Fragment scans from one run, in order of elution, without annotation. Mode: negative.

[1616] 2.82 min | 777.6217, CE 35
331.262 <1.000>
311.221 <0.336>
592.464 <0.326>
279.231 <0.209>
591.459 <0.136>
312.224 <0.132>
280.235 <0.102>
717.516 <0.055>
168.042 <0.047>

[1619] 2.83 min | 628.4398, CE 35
345.226 <1.000>
346.230 <0.960>
592.463 <0.362>
171.101 <0.294>
280.235 <0.202>
395.936 <0.171>
311.222 <0.171>
407.926 <0.146>
489.315 <0.143>
312.294 <0.142>
599.825 <0.137>
168.914 <0.135>
196.923 <0.135>
619.095 <0.132>

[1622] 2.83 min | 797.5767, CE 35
465.302 <1.000>
661.456 <0.116>
496.185 <0.076>
96.959 <0.066>
184.223 <0.058>
112.985 <0.058>
232.784 <0.054>
279.229 <0.052>
368.993 <0.052>
364.114 <0.050>
211.897 <0.048>
134.979 <0.048>

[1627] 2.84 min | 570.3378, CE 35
392.235 <1.000>
391.233 <0.409>
524.332 <0.392>
552.440 <0.135>
526.460 <0.100>
508.449 <0.074>
456.482 <0.066>
274.289 <0.065>
358.918 <0.060>
91.939 <0.052>
75.022 <0.048>

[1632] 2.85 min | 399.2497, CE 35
331.263 <1.000>
399.251 <0.598>
353.305 <0.245>
353.079 <0.183>
101.872 <0.153>
93.079 <0.145>
113.025 <0.144>
271.121 <0.135>
177.880 <0.130>

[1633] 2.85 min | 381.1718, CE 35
381.172 <1.000>
116.928 <0.467>
99.925 <0.161>
100.933 <0.100>
281.247 <0.079>
115.920 <0.052>
337.182 <0.041>
84.938 <0.041>

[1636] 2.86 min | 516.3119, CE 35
331.263 <1.000>
104.992 <0.246>
93.892 <0.237>
238.164 <0.229>
312.033 <0.217>
385.353 <0.214>
361.023 <0.212>

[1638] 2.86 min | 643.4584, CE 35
281.247 <1.000>
282.251 <0.909>
361.204 <0.681>
362.207 <0.594>
608.488 <0.291>
508.325 <0.263>
171.102 <0.234>
327.216 <0.218>
598.376 <0.217>
626.189 <0.167>
79.957 <0.127>
96.959 <0.112>
306.150 <0.086>
552.187 <0.085>

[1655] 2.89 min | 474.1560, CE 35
474.156 <1.000>
220.868 <0.112>
432.206 <0.059>
402.124 <0.048>
95.114 <0.048>
178.935 <0.045>
442.382 <0.045>
103.029 <0.039>

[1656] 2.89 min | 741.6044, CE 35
281.247 <1.000>
409.330 <0.410>
145.086 <0.171>
164.071 <0.126>
458.286 <0.094>
351.361 <0.088>
156.843 <0.079>
112.985 <0.067>
127.075 <0.059>
104.937 <0.057>
115.131 <0.057>
104.967 <0.056>

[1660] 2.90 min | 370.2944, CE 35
370.294 <1.000>
135.001 <0.545>
205.088 <0.542>
222.746 <0.522>
109.000 <0.510>
88.113 <0.508>
161.828 <0.508>
116.949 <0.481>
224.076 <0.476>

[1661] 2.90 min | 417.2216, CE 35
281.247 <1.000>
349.234 <0.956>
112.985 <0.305>
362.263 <0.056>
172.130 <0.055>
250.896 <0.055>
313.218 <0.053>

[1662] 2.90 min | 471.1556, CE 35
471.157 <1.000>
283.263 <0.314>
217.868 <0.200>
173.082 <0.075>
111.081 <0.074>
311.283 <0.070>
461.723 <0.067>
288.861 <0.066>
297.243 <0.065>
425.359 <0.064>
106.023 <0.058>
78.925 <0.055>
80.076 <0.054>

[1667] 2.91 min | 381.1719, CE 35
381.172 <1.000>
116.928 <0.491>
99.925 <0.150>
100.933 <0.085>
115.920 <0.055>
84.938 <0.046>
337.182 <0.043>
369.172 <0.026>

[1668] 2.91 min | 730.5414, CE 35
184.044 <1.000>
281.249 <0.578>
448.290 <0.351>
552.338 <0.310>
462.288 <0.310>
684.435 <0.290>
594.386 <0.275>
282.252 <0.147>
670.845 <0.078>
662.476 <0.075>
255.718 <0.072>
593.779 <0.065>
113.093 <0.062>
89.923 <0.062>

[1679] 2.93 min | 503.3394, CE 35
221.084 <1.000>
79.957 <0.061>
281.248 <0.059>
111.009 <0.043>

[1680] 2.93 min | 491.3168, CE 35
491.318 <1.000>
281.247 <0.489>
279.232 <0.223>
445.351 <0.201>
331.267 <0.190>
253.216 <0.112>
197.154 <0.097>
209.117 <0.085>
295.886 <0.084>
233.283 <0.063>
211.133 <0.061>
147.835 <0.061>
87.075 <0.060>
104.048 <0.057>

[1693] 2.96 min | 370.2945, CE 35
337.974 <1.000>
143.175 <0.905>
290.720 <0.901>
347.877 <0.883>
72.935 <0.866>
208.862 <0.819>

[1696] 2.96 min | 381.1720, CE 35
381.172 <1.000>
116.928 <0.439>
99.925 <0.138>
100.933 <0.072>
115.920 <0.048>
84.938 <0.044>
337.182 <0.038>
369.172 <0.026>

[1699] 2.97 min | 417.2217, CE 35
281.247 <1.000>
349.234 <0.910>
112.985 <0.262>
371.273 <0.060>
253.203 <0.050>
92.044 <0.048>
279.157 <0.048>
177.983 <0.048>
304.146 <0.047>
83.875 <0.043>

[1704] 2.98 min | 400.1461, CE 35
400.146 <1.000>
118.899 <0.185>
364.168 <0.148>
99.925 <0.117>

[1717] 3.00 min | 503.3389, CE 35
221.084 <1.000>
104.944 <0.216>
244.779 <0.174>
162.037 <0.171>
152.136 <0.170>
318.293 <0.168>
281.247 <0.167>
93.940 <0.154>
429.134 <0.154>
334.209 <0.149>
304.865 <0.147>

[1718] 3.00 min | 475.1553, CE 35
475.156 <1.000>
429.347 <0.409>
221.866 <0.163>
225.068 <0.063>
120.133 <0.061>
163.127 <0.058>
268.912 <0.058>
72.890 <0.055>

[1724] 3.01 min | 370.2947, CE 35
108.045 <1.000>
116.928 <0.067>
326.089 <0.057>
298.731 <0.051>

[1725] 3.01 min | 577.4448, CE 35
183.138 <1.000>
559.471 <0.926>
515.481 <0.681>
307.263 <0.507>
533.492 <0.483>
295.226 <0.467>
297.206 <0.453>
311.221 <0.445>
539.430 <0.392>
279.232 <0.368>
309.205 <0.360>
393.299 <0.287>
281.246 <0.252>
265.215 <0.244>

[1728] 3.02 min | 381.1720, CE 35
381.172 <1.000>
116.928 <0.503>
99.925 <0.173>
100.933 <0.086>
115.920 <0.058>
84.938 <0.055>
337.182 <0.029>
369.172 <0.023>

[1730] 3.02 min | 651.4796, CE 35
281.247 <1.000>
282.249 <0.590>
208.133 <0.471>
135.113 <0.381>
84.865 <0.358>
589.009 <0.346>
556.459 <0.336>
608.460 <0.335>
275.929 <0.327>
224.797 <0.314>
104.062 <0.290>

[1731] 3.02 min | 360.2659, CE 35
253.925 <1.000>
150.187 <0.846>
91.061 <0.827>
287.330 <0.802>

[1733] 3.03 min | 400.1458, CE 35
400.146 <1.000>
364.169 <0.236>
118.899 <0.189>
99.925 <0.148>
142.885 <0.079>
292.827 <0.066>
280.999 <0.065>
326.317 <0.064>
281.179 <0.064>
238.012 <0.064>
220.789 <0.063>
293.355 <0.063>
146.820 <0.063>

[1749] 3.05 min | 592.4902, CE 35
312.225 <1.000>
311.221 <0.922>
280.235 <0.466>
279.232 <0.430>
293.211 <0.124>
294.214 <0.116>
171.102 <0.112>
211.133 <0.098>
462.393 <0.075>
212.136 <0.048>
330.236 <0.042>
329.232 <0.040>

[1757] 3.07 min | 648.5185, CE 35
648.519 <1.000>
588.461 <0.259>
209.117 <0.072>
326.232 <0.047>
386.289 <0.041>
291.195 <0.034>
480.295 <0.033>
612.393 <0.023>
309.206 <0.020>
185.118 <0.018>
165.128 <0.017>
327.217 <0.016>
171.102 <0.015>
278.247 <0.013>

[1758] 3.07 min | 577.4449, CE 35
539.432 <1.000>
559.472 <0.892>
311.222 <0.821>
533.493 <0.531>
227.201 <0.364>
515.479 <0.321>
279.234 <0.303>
307.263 <0.298>
295.227 <0.275>
267.232 <0.257>
281.248 <0.244>
297.205 <0.232>
104.951 <0.192>
183.138 <0.186>

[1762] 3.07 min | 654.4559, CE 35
591.459 <1.000>
311.222 <0.957>
618.482 <0.508>
268.890 <0.504>
202.111 <0.496>
467.350 <0.493>
453.364 <0.493>
556.419 <0.469>
482.291 <0.455>
595.924 <0.454>
561.498 <0.449>
180.047 <0.406>

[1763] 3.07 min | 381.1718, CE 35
381.172 <1.000>
116.928 <0.437>
99.925 <0.151>
100.933 <0.088>
115.920 <0.074>
84.938 <0.041>
124.118 <0.027>
70.914 <0.026>
158.982 <0.026>
88.971 <0.025>
112.845 <0.024>

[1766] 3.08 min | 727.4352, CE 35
613.447 <1.000>
311.223 <0.711>
279.233 <0.644>
112.986 <0.344>
347.221 <0.314>
659.453 <0.299>
281.249 <0.270>
591.465 <0.175>
379.210 <0.138>
171.103 <0.094>
293.212 <0.077>
100.933 <0.073>
233.115 <0.072>
211.134 <0.063>

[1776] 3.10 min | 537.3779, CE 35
281.247 <1.000>
255.159 <0.982>
72.992 <0.792>
537.376 <0.510>
129.055 <0.205>
491.193 <0.204>
193.159 <0.177>
111.081 <0.173>
225.999 <0.153>
309.205 <0.127>
155.070 <0.127>
359.097 <0.118>
266.965 <0.112>
255.233 <0.110>

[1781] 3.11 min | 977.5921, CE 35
655.419 <1.000>
277.180 <0.166>
347.221 <0.120>
437.253 <0.120>
275.833 <0.102>
955.588 <0.098>
326.183 <0.094>
182.002 <0.084>
492.564 <0.083>
208.789 <0.081>
104.958 <0.076>
104.954 <0.052>

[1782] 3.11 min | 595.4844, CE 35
595.485 <1.000>
312.225 <0.298>
282.251 <0.280>
281.247 <0.218>
311.221 <0.174>
313.228 <0.174>
283.254 <0.170>
171.102 <0.082>
294.214 <0.072>
297.242 <0.051>
299.258 <0.050>
293.211 <0.048>
295.226 <0.043>
172.105 <0.043>

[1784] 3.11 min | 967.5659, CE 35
655.419 <1.000>
221.153 <0.227>
967.571 <0.184>
517.844 <0.155>
709.431 <0.147>
272.219 <0.130>
256.974 <0.126>
187.804 <0.118>
215.836 <0.113>
171.141 <0.112>
182.084 <0.109>

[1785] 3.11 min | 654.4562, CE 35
173.402 <1.000>
173.411 <0.522>
122.259 <0.265>
128.613 <0.254>
135.353 <0.253>
211.528 <0.241>
147.656 <0.233>
104.819 <0.227>
106.337 <0.221>
346.075 <0.219>
130.530 <0.213>
203.512 <0.210>

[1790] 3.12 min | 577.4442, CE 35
559.472 <1.000>
281.247 <0.635>
295.191 <0.426>
515.481 <0.369>
296.229 <0.345>
533.491 <0.338>
539.428 <0.258>
295.226 <0.221>
279.232 <0.203>
298.246 <0.190>
366.861 <0.184>
159.193 <0.183>
227.201 <0.179>
334.738 <0.159>

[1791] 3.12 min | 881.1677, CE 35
223.027 <1.000>
695.883 <0.739>
247.133 <0.622>
190.789 <0.521>
174.104 <0.485>
161.065 <0.484>
135.956 <0.468>
168.866 <0.431>
110.940 <0.383>
105.043 <0.338>

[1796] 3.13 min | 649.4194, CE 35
281.247 <1.000>
311.221 <0.902>
615.461 <0.588>
279.231 <0.408>
369.226 <0.300>
560.383 <0.245>
171.102 <0.227>
605.437 <0.212>
104.883 <0.196>
209.116 <0.193>
293.212 <0.177>

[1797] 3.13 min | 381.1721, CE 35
381.172 <1.000>
116.928 <0.721>
100.933 <0.217>
140.897 <0.197>
107.139 <0.191>
204.188 <0.191>
315.270 <0.190>
154.192 <0.183>
257.976 <0.173>

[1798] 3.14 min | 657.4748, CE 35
657.473 <1.000>
281.247 <0.778>
279.231 <0.441>
375.217 <0.338>
639.190 <0.292>
632.989 <0.283>
361.716 <0.267>
320.682 <0.257>
353.029 <0.256>

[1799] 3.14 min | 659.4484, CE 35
281.247 <1.000>
311.221 <0.966>
593.477 <0.555>
615.457 <0.453>
293.211 <0.248>
171.102 <0.227>
193.084 <0.149>
139.112 <0.115>
329.232 <0.081>
233.115 <0.070>
333.204 <0.056>

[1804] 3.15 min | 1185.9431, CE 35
311.221 <1.000>
591.460 <0.861>
593.475 <0.578>
279.231 <0.446>
281.247 <0.249>
171.102 <0.187>
293.211 <0.144>
312.225 <0.094>
592.465 <0.094>
211.133 <0.048>
716.464 <0.045>
899.493 <0.045>
460.775 <0.041>
280.237 <0.041>

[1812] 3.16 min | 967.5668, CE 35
655.419 <1.000>
274.060 <0.254>
709.428 <0.247>
420.736 <0.241>
457.558 <0.226>
331.981 <0.220>
434.330 <0.214>
211.803 <0.193>
102.983 <0.156>
114.979 <0.146>

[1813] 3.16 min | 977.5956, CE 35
655.419 <1.000>
437.253 <0.173>
277.179 <0.111>
515.963 <0.106>
461.111 <0.106>
327.939 <0.106>
227.233 <0.097>
242.830 <0.093>
158.149 <0.092>
122.166 <0.086>
126.904 <0.078>
112.852 <0.070>
104.846 <0.067>

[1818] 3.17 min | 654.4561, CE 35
591.461 <1.000>
311.222 <0.789>
276.874 <0.658>
104.953 <0.595>
454.877 <0.490>
579.690 <0.477>

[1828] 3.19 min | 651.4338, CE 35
651.433 <1.000>
281.247 <0.370>
311.221 <0.267>
369.227 <0.126>
171.102 <0.097>
339.206 <0.059>
279.231 <0.053>
431.676 <0.051>
193.123 <0.051>
156.098 <0.051>
207.803 <0.049>
269.731 <0.045>

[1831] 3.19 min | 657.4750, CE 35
657.472 <1.000>
281.248 <0.803>
101.861 <0.633>
174.152 <0.624>
192.218 <0.624>
602.832 <0.613>
393.120 <0.613>
93.042 <0.567>
308.349 <0.549>
83.089 <0.500>

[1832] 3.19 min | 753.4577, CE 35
158.975 <1.000>
100.933 <0.809>
115.920 <0.476>

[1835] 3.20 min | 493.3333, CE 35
281.247 <1.000>
493.334 <0.402>
199.169 <0.195>
75.050 <0.172>
490.272 <0.167>
100.933 <0.150>
195.886 <0.146>
71.077 <0.145>
155.107 <0.138>
168.120 <0.136>
77.043 <0.129>

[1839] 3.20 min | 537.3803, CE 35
281.247 <1.000>
255.159 <0.481>
459.323 <0.209>
226.116 <0.191>
393.925 <0.176>
306.763 <0.143>
276.980 <0.135>
350.935 <0.134>
353.236 <0.131>
153.054 <0.122>
105.000 <0.122>
142.184 <0.121>
72.993 <0.111>

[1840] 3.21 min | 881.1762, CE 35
444.680 <1.000>
635.655 <0.947>
220.825 <0.840>
248.834 <0.828>
216.266 <0.804>
104.938 <0.767>
156.127 <0.725>
148.182 <0.609>
126.901 <0.562>
95.917 <0.521>
104.075 <0.512>
91.938 <0.419>

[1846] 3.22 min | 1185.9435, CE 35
311.221 <1.000>
591.461 <0.899>
593.476 <0.635>
279.231 <0.480>
281.247 <0.343>
171.102 <0.161>
293.210 <0.156>
211.133 <0.115>
329.232 <0.089>
543.616 <0.063>
309.206 <0.061>
552.749 <0.058>
582.026 <0.056>
422.770 <0.056>

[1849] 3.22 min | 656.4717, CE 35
643.692 <1.000>
430.358 <0.991>
532.582 <0.983>
139.958 <0.955>
304.818 <0.932>
126.058 <0.920>
376.100 <0.911>
281.341 <0.875>
632.143 <0.855>
225.988 <0.851>

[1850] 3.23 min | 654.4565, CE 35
281.248 <1.000>
242.811 <0.588>
311.221 <0.550>
342.827 <0.541>
253.767 <0.523>
223.221 <0.515>
426.198 <0.514>
242.979 <0.495>
195.768 <0.483>
84.904 <0.451>

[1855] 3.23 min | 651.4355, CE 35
651.434 <1.000>
311.221 <0.320>
281.247 <0.312>
293.211 <0.125>
615.455 <0.087>
323.185 <0.087>
279.232 <0.069>
339.206 <0.064>
177.800 <0.061>
466.785 <0.059>
100.933 <0.058>
323.166 <0.057>
504.463 <0.057>
387.241 <0.055>

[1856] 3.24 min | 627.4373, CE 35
591.461 <1.000>
311.221 <0.859>
345.227 <0.521>
279.232 <0.487>
295.263 <0.142>
281.247 <0.122>
171.102 <0.107>
293.211 <0.084>
309.205 <0.083>
211.133 <0.080>
329.232 <0.073>
201.112 <0.049>

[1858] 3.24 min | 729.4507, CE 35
661.469 <1.000>
311.223 <0.809>
281.249 <0.624>
615.462 <0.445>
112.986 <0.394>
593.481 <0.311>
293.213 <0.229>
171.102 <0.102>
233.116 <0.074>
349.236 <0.070>
139.113 <0.068>
193.085 <0.058>
104.964 <0.057>
329.231 <0.056>

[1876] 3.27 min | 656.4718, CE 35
173.410 <1.000>
173.400 <0.351>
620.491 <0.175>
241.638 <0.130>
81.387 <0.130>
134.361 <0.119>

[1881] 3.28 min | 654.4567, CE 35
311.222 <1.000>
281.246 <0.984>
104.978 <0.868>
618.481 <0.836>
434.074 <0.813>
84.969 <0.810>
110.843 <0.759>
104.961 <0.724>
88.082 <0.670>

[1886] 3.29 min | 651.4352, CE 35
651.435 <1.000>
281.247 <0.298>
311.221 <0.265>
339.205 <0.062>
615.461 <0.059>
591.473 <0.048>
293.210 <0.046>
369.227 <0.042>
295.274 <0.037>
193.123 <0.037>
315.195 <0.034>
137.917 <0.033>
566.200 <0.033>
375.240 <0.033>

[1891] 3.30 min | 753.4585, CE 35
158.975 <1.000>
100.933 <0.712>
115.920 <0.592>

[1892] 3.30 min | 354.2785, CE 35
354.279 <1.000>
157.053 <0.136>
243.222 <0.091>
211.910 <0.085>
262.832 <0.083>
235.159 <0.082>
213.097 <0.077>
98.901 <0.076>

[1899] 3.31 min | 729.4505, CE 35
661.469 <1.000>
311.223 <0.870>
615.463 <0.728>
281.249 <0.660>
112.986 <0.493>
593.481 <0.407>
293.213 <0.207>
233.117 <0.142>
329.233 <0.072>
171.102 <0.071>
349.235 <0.059>
139.113 <0.047>
333.205 <0.044>
566.059 <0.041>

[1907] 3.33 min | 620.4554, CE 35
574.454 <1.000>
340.256 <0.578>
339.252 <0.501>
279.232 <0.476>
294.214 <0.404>
293.211 <0.384>
280.235 <0.339>
281.247 <0.295>
282.251 <0.250>
308.267 <0.228>
295.226 <0.223>
311.222 <0.161>
296.230 <0.158>
307.263 <0.156>

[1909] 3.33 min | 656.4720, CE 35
593.476 <1.000>
311.220 <0.921>
620.495 <0.624>
281.246 <0.590>
398.284 <0.433>
271.048 <0.428>
340.256 <0.426>
222.235 <0.406>
625.474 <0.405>
448.783 <0.400>
153.051 <0.380>
638.261 <0.369>
171.090 <0.360>
264.142 <0.349>

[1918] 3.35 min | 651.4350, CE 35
651.435 <1.000>
591.479 <0.481>
281.247 <0.404>
311.221 <0.293>
323.184 <0.271>
209.117 <0.107>
339.205 <0.098>
386.290 <0.079>
171.102 <0.076>
387.294 <0.074>
369.178 <0.072>
281.264 <0.069>
293.211 <0.068>
326.232 <0.068>

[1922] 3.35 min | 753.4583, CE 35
158.975 <1.000>
100.933 <0.917>
115.920 <0.526>
413.220 <0.300>
707.887 <0.256>
267.196 <0.220>
227.933 <0.212>
287.190 <0.203>
94.030 <0.090>

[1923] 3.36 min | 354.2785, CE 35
354.279 <1.000>
157.053 <0.089>
228.145 <0.047>
145.091 <0.047>
249.982 <0.045>
284.884 <0.044>
81.072 <0.042>
136.070 <0.041>

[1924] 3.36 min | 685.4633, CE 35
649.521 <1.000>
281.247 <0.763>
507.320 <0.759>
413.220 <0.702>
617.474 <0.540>
639.464 <0.529>
206.234 <0.349>
237.965 <0.338>
562.270 <0.335>
87.091 <0.314>
256.246 <0.312>
173.789 <0.299>
569.439 <0.292>
330.755 <0.292>

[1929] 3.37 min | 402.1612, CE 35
402.162 <1.000>
366.185 <0.206>
118.899 <0.137>
99.925 <0.114>
135.902 <0.084>
324.279 <0.041>
296.225 <0.040>
335.058 <0.038>
89.008 <0.033>

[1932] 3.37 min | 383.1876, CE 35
383.188 <1.000>
116.928 <0.441>
99.925 <0.143>
100.933 <0.085>
115.920 <0.046>
84.938 <0.044>
339.198 <0.035>
371.188 <0.026>

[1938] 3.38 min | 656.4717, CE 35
334.940 <1.000>
425.092 <0.933>
156.143 <0.877>
352.418 <0.840>
103.932 <0.765>
178.052 <0.702>

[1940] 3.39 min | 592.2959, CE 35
311.221 <1.000>
310.209 <0.929>
309.206 <0.799>
281.247 <0.754>
312.225 <0.662>
592.295 <0.634>
279.232 <0.503>
282.251 <0.484>
280.235 <0.476>
171.102 <0.411>
291.195 <0.330>
292.199 <0.269>
283.263 <0.209>
548.307 <0.171>

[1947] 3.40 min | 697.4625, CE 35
431.202 <1.000>
651.537 <0.494>
697.460 <0.273>
413.190 <0.147>
317.926 <0.122>
613.722 <0.118>
442.749 <0.118>
559.898 <0.112>
534.702 <0.102>
425.459 <0.101>
642.272 <0.099>
327.198 <0.093>
80.912 <0.088>

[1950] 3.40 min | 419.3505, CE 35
419.351 <1.000>
283.263 <0.248>
215.902 <0.197>
412.250 <0.163>
351.252 <0.160>
215.914 <0.150>
173.143 <0.147>
146.164 <0.144>
355.148 <0.142>
86.030 <0.128>

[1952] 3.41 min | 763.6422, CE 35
627.519 <1.000>
717.568 <0.682>
419.352 <0.314>
341.303 <0.143>
283.263 <0.133>
137.060 <0.131>
701.535 <0.125>
703.534 <0.086>
281.247 <0.081>
378.849 <0.079>
376.980 <0.078>
308.952 <0.078>
561.470 <0.076>
504.037 <0.076>

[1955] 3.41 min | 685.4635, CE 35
639.459 <1.000>
507.321 <0.698>
281.247 <0.489>
365.031 <0.268>
499.733 <0.266>
245.145 <0.254>
669.268 <0.245>
252.184 <0.236>

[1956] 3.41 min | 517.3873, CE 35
517.388 <1.000>
164.047 <0.223>
413.340 <0.217>
508.372 <0.114>
459.013 <0.112>
362.746 <0.110>
235.106 <0.107>
394.265 <0.106>
363.686 <0.099>
225.019 <0.094>

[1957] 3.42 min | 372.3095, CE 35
173.406 <1.000>
147.311 <0.533>
147.320 <0.287>
147.300 <0.241>
147.330 <0.188>
147.292 <0.171>
72.773 <0.149>
147.340 <0.148>
71.125 <0.144>
134.135 <0.132>
159.001 <0.128>
241.598 <0.120>
80.318 <0.119>
364.458 <0.118>

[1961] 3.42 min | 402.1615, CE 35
402.162 <1.000>
366.185 <0.205>
99.925 <0.171>
118.899 <0.092>
135.902 <0.085>
119.907 <0.055>
102.038 <0.044>
138.865 <0.041>

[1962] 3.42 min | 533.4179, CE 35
487.377 <1.000>
324.019 <0.705>
212.039 <0.690>
312.259 <0.659>
124.877 <0.656>
133.866 <0.652>
159.802 <0.650>
297.768 <0.642>
71.904 <0.631>
223.937 <0.625>
314.825 <0.583>

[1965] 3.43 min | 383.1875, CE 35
383.188 <1.000>
116.928 <0.406>
99.925 <0.110>
100.933 <0.077>
115.920 <0.039>
84.938 <0.035>
339.198 <0.030>
371.188 <0.018>

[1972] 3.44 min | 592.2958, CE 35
309.206 <1.000>
281.247 <0.998>
310.209 <0.976>
592.296 <0.966>
311.221 <0.871>
282.251 <0.601>
312.224 <0.505>
291.195 <0.481>
280.235 <0.470>
292.199 <0.423>
171.102 <0.371>
279.232 <0.363>
283.263 <0.299>
251.998 <0.269>

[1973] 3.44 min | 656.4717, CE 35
311.221 <1.000>
285.773 <0.676>
308.922 <0.672>
204.908 <0.625>
96.097 <0.603>
220.773 <0.553>
130.170 <0.548>
94.081 <0.542>

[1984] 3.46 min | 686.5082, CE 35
650.533 <1.000>
590.476 <0.127>
686.500 <0.098>
326.232 <0.068>
508.326 <0.065>
640.425 <0.054>
209.117 <0.049>
291.195 <0.041>

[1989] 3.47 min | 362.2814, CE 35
61.988 <1.000>
215.001 <0.386>
87.077 <0.345>
282.322 <0.344>
94.113 <0.297>

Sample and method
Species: Homo sapiens
MS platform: Obitrap ID-X Tribrid
Clinical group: deceased body donor
Method: HILIC, negative ESI, metabolomics
Decomposition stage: Skeletonised
Time: 872 days post-mortem
Material: tibial bone
Study: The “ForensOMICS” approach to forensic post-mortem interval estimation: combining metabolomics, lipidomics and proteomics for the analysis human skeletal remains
